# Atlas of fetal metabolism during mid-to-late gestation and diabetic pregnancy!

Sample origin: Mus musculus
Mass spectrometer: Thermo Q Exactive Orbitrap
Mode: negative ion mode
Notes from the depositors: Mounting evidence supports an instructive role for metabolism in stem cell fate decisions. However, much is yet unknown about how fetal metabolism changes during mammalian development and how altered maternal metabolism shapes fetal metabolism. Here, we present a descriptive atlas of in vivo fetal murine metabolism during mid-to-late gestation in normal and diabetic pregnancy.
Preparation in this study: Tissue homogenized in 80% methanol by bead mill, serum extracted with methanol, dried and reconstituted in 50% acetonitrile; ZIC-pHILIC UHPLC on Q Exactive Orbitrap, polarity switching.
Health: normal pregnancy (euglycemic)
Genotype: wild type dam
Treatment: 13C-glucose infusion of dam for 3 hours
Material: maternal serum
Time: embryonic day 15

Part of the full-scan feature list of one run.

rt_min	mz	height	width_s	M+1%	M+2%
7.49	303.104	8.5e4	19	-	-
7.49	308.083	8.4e4	28	-	-
7.49	357.103	7.7e4	12	-	-
7.49	559.206	7.7e4	34	-	-
7.49	556.196	6.5e4	28	-	-
7.49	152.034	5.5e4	325	-	-
7.49	173.044	5.5e4	21	-	-
7.54	313.111	4.0e5	16	-	-
7.54	113.034	2.7e5	19	-	-
7.54	272.107	2.6e5	16	-	-
7.54	547.166	2.4e5	37	55	-
7.54	553.186	2.4e5	37	41	-
7.54	175.071	2.3e5	18	-	-
7.54	317.128	2.2e5	16	-	-
7.54	314.115	1.8e5	13	-	-
7.54	382.047	1.3e5	31	-	-
7.54	122.001	1.2e5	21	-	-
7.54	114.018	1.2e5	18	-	-
7.54	299.097	1.1e5	25	-	-
7.54	275.045	1.0e5	64	-	-
7.54	242.051	9.7e4	16	-	-
7.54	551.180	7.1e4	34	-	-
7.60	365.119	2.6e5	15	-	-
7.60	273.006	2.4e5	25	-	-
7.60	145.049	2.4e5	18	-	-
7.60	217.082	2.1e5	15	-	-
7.60	299.117	1.2e5	16	-	-
7.60	267.071	1.1e5	16	-	-
7.60	399.093	1.1e5	12	-	-
7.60	215.055	9.9e4	16	-	-
7.60	236.076	9.5e4	12	-	-
7.60	182.954	8.9e4	12	-	-
7.60	218.067	8.8e4	46	-	-
7.60	249.054	7.8e4	16	-	-
7.60	259.056	7.8e4	15	-	-
7.65	189.058	2.2e5	12	-	-
7.65	343.044	2.1e5	15	-	-
7.65	225.098	2.0e5	18	-	-
7.65	144.005	2.0e5	25	-	-
7.65	190.062	1.8e5	12	-	-
7.65	371.082	1.7e5	27	31	-
7.65	444.170	1.6e5	15	-	-
7.65	171.018	1.2e5	12	-	-
7.65	341.108	9.0e4	12	-	-
7.65	264.108	7.6e4	15	-	-
7.65	239.139	6.4e4	33	-	-
7.69	460.098	3.6e5	18	-	-
7.74	291.151	3.6e5	24	-	-
7.74	130.999	2.6e5	18	-	-
7.74	839.128	2.1e5	15	-	-
7.74	616.095	2.0e5	15	-	-
7.74	578.149	1.8e5	24	-	-
7.74	182.987	1.2e5	30	-	-
7.74	540.116	7.9e4	12	-	-
7.80	80.120	4.2e5	12	-	-
7.80	725.058	3.8e5	15	-	-
7.80	168.005	3.7e5	18	-	-
7.80	311.018	2.8e5	18	-	-
7.80	462.067	2.3e5	15	-	-
7.80	291.046	2.3e5	15	-	-
7.80	291.109	2.3e5	28	-	-
7.80	284.032	1.9e5	18	-	-
7.80	90.970	1.7e5	21	-	-
7.80	125.985	1.6e5	15	-	-
7.80	73.230	1.3e5	18	-	-
7.80	183.991	1.2e5	18	-	-
7.80	80.119	1.2e5	15	-	-
7.80	228.989	9.5e4	19	-	-
7.80	77.296	7.5e4	21	-	-
7.80	98.023	6.2e4	15	-	-
7.80	157.096	5.8e4	18	-	-
7.80	93.033	4.7e4	34	-	-
7.85	163.981	4.5e5	18	-	-
7.85	169.975	4.3e5	18	-	-
7.85	337.018	4.0e5	18	-	-
7.85	164.019	3.7e5	21	-	-
7.85	583.172	3.5e5	28	26	-
7.85	496.042	3.3e5	19	-	-
7.85	166.508	3.2e5	18	-	-
7.85	328.997	2.7e5	18	-	-
7.85	71.455	2.2e5	15	-	-
7.85	273.072	2.2e5	31	-	-
7.85	330.099	1.9e5	18	-	-
7.85	823.151	1.7e5	12	-	-
7.85	292.141	1.7e5	25	-	-
7.85	244.000	1.6e5	21	-	-
7.85	438.065	1.4e5	15	-	-
7.85	140.001	9.2e4	21	-	-
7.85	272.032	9.1e4	25	-	-
7.85	366.985	9.0e4	28	-	-
7.85	114.054	7.4e4	49	-	-
7.85	143.081	7.1e4	19	-	-
7.85	74.023	5.5e4	30	-	-
7.89	605.141	4.5e5	19	33	-
7.89	290.946	4.1e5	28	-	-
7.89	72.771	3.9e5	28	-	-
7.89	146.044	3.8e5	25	-	-
7.89	155.969	3.5e5	19	-	-
7.89	647.081	2.8e5	12	-	-
7.89	459.120	2.8e5	15	-	-
7.89	321.041	2.8e5	15	-	-
7.89	808.106	2.6e5	15	89	-
7.89	164.036	2.4e5	22	-	-
7.89	493.114	1.9e5	15	-	-
7.89	156.027	1.7e5	19	-	-
7.89	91.242	1.5e5	21	-	-
7.89	665.070	1.5e5	52	-	-
7.89	328.991	1.3e5	22	-	-
7.89	966.137	1.1e5	19	-	-
7.89	156.047	1.1e5	12	-	-
7.89	283.018	1.0e5	19	-	-
7.94	957.147	4.4e5	22	66	46
7.94	635.099	3.8e5	19	91	-
7.94	78.263	3.1e5	22	-	-
7.94	123.042	2.8e5	28	-	-
7.94	248.017	2.2e5	15	-	-
7.94	268.054	1.6e5	16	-	-
7.94	247.016	1.5e5	21	-	-
7.94	941.169	1.5e5	22	-	-
7.94	801.118	1.5e5	16	-	-
7.94	253.030	1.4e5	25	-	-
7.94	110.007	1.3e5	13	-	-
7.94	212.064	8.2e4	13	-	-
8.00	335.033	3.2e5	52	30	-
8.00	504.124	3.0e5	19	-	-
8.00	488.146	2.8e5	16	-	-
8.00	312.978	2.6e5	19	-	-
8.00	291.120	1.8e5	28	-	-
8.00	252.017	1.7e5	16	-	-
8.00	313.130	1.7e5	22	-	-
8.00	489.149	1.6e5	10	-	-
8.00	291.051	1.6e5	28	-	-
8.00	313.016	1.6e5	13	-	-
8.00	145.538	1.5e5	28	-	-
8.00	369.060	1.1e5	19	-	-
8.00	943.170	8.3e4	22	-	-
8.05	84.008	2.5e5	556	-	-
8.05	160.060	2.2e5	19	-	-
8.05	176.094	1.6e5	19	-	-
8.05	341.997	1.6e5	22	-	-
8.05	637.099	1.0e5	16	-	-
8.05	135.043	4.4e4	69	-	-
8.05	197.056	4.1e4	47	-	-
8.05	96.007	3.9e4	66	-	-
8.11	275.045	8.0e4	25	-	-
8.11	149.033	7.0e4	37	-	-
8.11	281.267	6.2e4	88	-	-
8.11	224.082	4.7e4	69	-	-
8.11	184.893	4.3e4	57	-	-
8.11	117.054	2.7e4	53	-	-
8.16	166.021	3.3e5	44	-	-
8.16	286.002	2.9e5	22	-	-
8.16	177.991	2.2e5	18	-	-
8.16	607.129	2.0e5	31	-	-
8.16	96.976	1.0e5	148	-	-
8.16	667.055	7.8e4	18	-	-
8.16	239.139	6.4e4	63	-	-
8.16	682.032	4.6e4	12	-	-
8.16	94.989	3.5e4	76	-	-
8.21	176.992	3.2e5	18	-	-
8.21	182.954	8.7e4	15	-	-
8.21	209.011	7.3e4	22	-	-
8.21	669.052	6.9e4	18	-	-
8.21	116.958	5.3e4	82	-	-
8.21	254.033	4.8e4	18	-	-
8.21	218.029	4.6e4	31	-	-
8.21	315.102	4.0e4	37	-	-
8.21	540.116	3.8e4	37	-	-
8.26	274.104	4.3e5	19	27	19
8.26	229.011	1.4e5	19	-	-
8.26	255.046	1.1e5	22	-	-
8.26	373.063	1.0e5	19	-	-
8.26	463.096	9.7e4	15	-	-
8.26	260.022	9.3e4	25	-	-
8.26	547.135	6.9e4	22	-	-
8.26	80.973	6.5e4	19	-	-
8.26	216.070	5.0e4	21	-	-
8.26	649.092	4.5e4	37	-	-
8.26	678.037	4.4e4	15	-	-
8.26	194.011	4.1e4	15	-	-
8.30	172.996	4.3e5	18	-	-
8.30	173.495	4.1e5	19	-	-
8.30	112.039	2.9e5	25	16	-
8.30	85.028	2.4e5	37	-	-
8.30	190.016	2.3e5	24	-	-
8.30	483.108	1.3e5	28	-	-
8.30	521.055	9.5e4	34	-	-
8.30	147.008	7.4e4	34	-	-
8.30	115.049	6.3e4	19	-	-
8.30	191.009	5.8e4	31	-	-
8.30	363.032	5.0e4	12	-	-
8.30	341.108	4.4e4	28	-	-
8.30	281.248	4.4e4	78	-	-
8.30	379.067	4.4e4	25	-	-
8.30	134.035	3.2e4	31	-	-
8.30	140.070	3.1e4	28	-	-
8.36	111.007	4.4e5	34	9	-
8.36	165.039	2.9e5	37	-	-
8.36	294.992	1.9e5	31	-	-
8.36	99.007	1.8e5	37	-	-
8.36	173.994	1.5e5	18	-	-
8.36	505.078	1.2e5	28	29	-
8.36	371.081	1.1e5	34	-	-
8.36	190.991	9.7e4	31	-	-
8.36	191.088	8.5e4	37	-	-
8.36	337.040	7.4e4	25	-	-
8.36	147.075	6.9e4	31	-	-
8.36	428.967	6.6e4	50	-	-
8.36	426.020	6.6e4	19	-	-
8.36	184.988	5.1e4	56	-	-
8.36	197.038	5.0e4	34	-	-
8.36	501.119	4.7e4	37	-	-
8.36	184.951	3.6e4	79	-	-
8.36	208.997	3.2e4	25	-	-
8.36	190.982	2.9e4	13	-	-
8.41	166.013	2.1e5	22	-	-
8.41	313.003	1.9e5	37	-	-
8.41	175.023	1.1e5	22	-	-
8.41	147.048	1.0e5	44	-	-
8.41	146.981	8.7e4	22	-	-
8.41	397.078	8.6e4	34	-	-
8.41	83.012	7.7e4	37	-	-
8.41	210.027	6.8e4	22	-	-
8.41	212.039	6.1e4	28	-	-
8.41	389.092	5.8e4	28	-	-
8.41	129.034	5.4e4	28	-	-
8.41	241.011	5.3e4	22	-	-
8.41	128.979	5.0e4	22	-	-
8.41	355.051	5.0e4	25	-	-
8.41	120.011	4.5e4	34	-	-
8.41	404.065	4.4e4	16	-	-
8.41	152.045	3.8e4	31	-	-
8.41	409.041	3.6e4	16	-	-
8.41	371.973	3.5e4	19	-	-
8.41	468.957	3.4e4	22	-	-
8.41	178.033	3.4e4	16	-	-
8.41	422.076	3.0e4	16	-	-
8.41	205.158	3.0e4	73	-	-
8.41	403.098	2.6e4	16	-	-
8.47	390.980	1.9e5	28	16	-
8.47	194.029	1.4e5	37	-	-
8.47	150.038	1.2e5	40	-	-
8.47	372.969	1.2e5	28	-	-
8.47	183.030	1.0e5	31	-	-
8.47	545.174	6.8e4	22	-	-
8.47	122.023	6.4e4	28	-	-
8.47	563.184	6.0e4	25	-	-
8.47	190.950	5.7e4	31	-	-
8.47	258.037	5.7e4	19	-	-
8.47	167.056	4.8e4	91	-	-
8.47	293.997	4.8e4	28	-	-
8.47	312.007	4.6e4	28	-	-
8.47	229.092	4.5e4	28	-	-
8.47	217.015	4.1e4	22	-	-
8.47	129.023	3.0e4	16	-	-
8.47	335.078	2.7e4	12	-	-
8.47	666.072	2.6e4	15	-	-
8.47	184.071	2.2e4	22	-	-
8.51	185.075	3.1e5	31	-	-
8.51	135.028	2.3e5	41	-	-
8.51	253.049	1.1e5	19	-	-
8.51	182.971	1.0e5	85	-	-
8.51	191.048	9.1e4	25	-	-
8.51	147.010	7.9e4	28	-	-
8.51	73.028	7.7e4	72	-	-
8.51	147.049	7.5e4	19	-	-
8.51	260.992	6.2e4	15	-	-
8.51	364.984	4.9e4	25	-	-
8.51	382.994	4.9e4	22	-	-
8.51	251.003	4.8e4	19	-	-
8.51	389.984	4.7e4	25	-	-
8.51	335.137	4.6e4	22	-	-
8.51	328.980	4.5e4	15	-	-
8.51	683.184	3.8e4	18	-	-
8.51	182.945	3.5e4	34	-	-
8.51	429.113	3.3e4	15	-	-
8.51	681.046	3.1e4	12	-	-
8.51	375.129	3.0e4	15	-	-
8.51	527.059	2.8e4	22	-	-
8.51	152.979	2.8e4	15	-	-
8.51	168.989	2.6e4	12	-	-
8.57	352.145	9.7e4	28	-	-
8.57	259.012	6.6e4	38	-	-
8.57	261.027	3.8e4	25	-	-
8.57	531.073	3.8e4	15	-	-
8.57	198.953	3.3e4	15	-	-
8.57	143.070	3.0e4	79	-	-
8.57	171.040	2.8e4	22	-	-
8.57	515.061	2.7e4	12	-	-
8.57	298.022	2.0e4	12	-	-
8.62	261.072	3.2e5	19	-	-
8.62	160.024	3.2e5	16	-	-
8.62	398.129	1.6e5	19	-	-
8.62	239.033	7.8e4	16	-	-
8.62	515.095	6.3e4	22	34	-
8.62	172.956	5.6e4	34	-	-
8.62	667.207	5.4e4	22	-	-
8.62	312.901	4.0e4	38	-	-
8.62	182.979	4.0e4	32	-	-
8.62	168.049	3.7e4	85	-	-
8.62	524.138	3.2e4	37	-	-
8.67	103.029	1.8e5	9	-	-
8.67	385.061	6.4e4	16	-	-
8.67	260.088	2.7e4	13	-	-
8.67	307.079	2.3e4	25	-	-
8.72	102.026	4.5e5	19	-	-
8.72	140.010	3.9e5	19	-	-
8.72	148.023	3.2e5	19	14	-
8.72	183.028	1.4e5	97	-	-
8.72	403.072	8.8e4	19	-	-
8.72	196.044	8.4e4	25	21	-
8.72	185.026	4.4e4	50	-	-
8.72	199.054	4.2e4	22	-	-
8.72	95.004	2.9e4	60	-	-
8.72	100.039	2.2e4	16	-	-
8.78	242.990	2.1e5	13	-	-
8.78	174.945	2.1e5	51	-	-
8.78	274.140	2.0e5	19	11	-
8.78	431.014	1.2e5	10	-	-
8.78	449.025	1.0e5	13	-	-
8.78	451.124	1.0e5	16	-	-
8.78	240.017	8.0e4	25	-	-
8.78	359.048	6.0e4	13	-	-
8.78	283.052	6.0e4	23	-	-
8.78	210.006	5.5e4	22	-	-
8.78	237.988	5.1e4	13	-	-
8.78	144.965	5.0e4	19	-	-
8.78	157.086	2.6e4	70	-	-
8.83	254.912	4.2e5	45	-	-
8.83	291.011	1.4e5	19	-	-
8.83	221.059	1.2e5	22	-	-
8.83	194.995	7.3e4	23	-	-
8.83	525.940	5.4e4	48	-	-
8.83	311.168	2.0e4	32	-	-
8.89	96.965	3.4e5	13	-	-
8.89	334.878	3.3e5	32	-	-
8.89	277.032	2.4e5	32	-	-
8.89	136.021	2.3e5	26	-	-
8.89	510.858	2.1e5	29	-	-
8.89	510.843	1.5e5	29	-	-
8.89	96.955	1.5e5	19	-	-
8.89	118.950	1.3e5	48	-	-
8.89	432.855	1.1e5	32	-	-
8.89	496.861	8.3e4	16	-	-
8.89	178.939	8.1e4	19	-	-
8.89	392.903	8.0e4	16	-	-
8.89	684.829	7.2e4	13	-	-
8.89	96.962	6.2e4	38	-	-
8.89	136.960	6.1e4	45	-	-
8.89	78.965	6.1e4	22	-	-
8.89	585.011	5.5e4	19	-	-
8.89	333.058	5.5e4	19	-	-
8.89	196.893	4.1e4	26	-	-
8.89	78.976	4.0e4	32	-	-
8.89	182.974	3.6e4	66	-	-
8.89	221.983	3.0e4	19	-	-
8.89	73.231	2.9e4	13	-	-
8.89	243.038	2.7e4	29	-	-
8.94	96.942	4.5e5	13	-	-
8.94	414.844	3.7e5	22	-	-
8.94	258.991	3.2e5	26	10	-
8.94	356.967	2.5e5	22	-	-
8.94	220.882	2.4e5	16	-	-
8.94	194.916	2.4e5	19	-	-
8.94	586.852	2.2e5	13	-	-
8.94	122.905	2.2e5	22	-	-
8.94	158.924	1.8e5	19	-	-
8.94	238.893	1.8e5	19	-	-
8.94	412.868	1.6e5	32	-	-
8.94	318.859	1.6e5	16	-	-
8.94	96.981	1.5e5	13	-	-
8.94	194.936	1.4e5	16	-	-
8.94	487.035	1.2e5	29	-	-
8.94	336.870	8.9e4	19	-	-
8.94	292.940	8.3e4	19	-	-
8.94	300.849	8.2e4	16	-	-
8.94	292.973	7.3e4	16	-	-
8.94	416.836	7.2e4	16	-	-
8.94	706.810	6.4e4	22	-	-
8.94	398.825	6.1e4	16	-	-
8.94	194.982	6.0e4	13	-	-
8.94	398.884	6.0e4	16	-	-
8.94	176.908	5.6e4	19	-	-
8.94	78.950	5.3e4	22	-	-
8.94	428.855	4.9e4	32	-	-
8.94	820.752	4.8e4	19	-	-
8.94	504.009	4.3e4	35	-	-
8.94	804.778	4.3e4	16	-	-
8.94	176.872	4.2e4	13	-	-
8.94	496.802	3.8e4	13	-	-
8.94	180.951	3.6e4	41	-	-
8.94	107.049	3.3e4	66	-	-
8.94	652.753	3.1e4	19	-	-
8.94	249.149	2.6e4	63	-	-
8.94	131.070	2.3e4	35	-	-
8.94	250.144	2.2e4	51	-	-
8.94	200.002	2.0e4	26	-	-
8.99	96.994	4.0e5	22	-	-
8.99	96.943	3.5e5	22	-	-
8.99	96.971	2.6e5	26	-	-
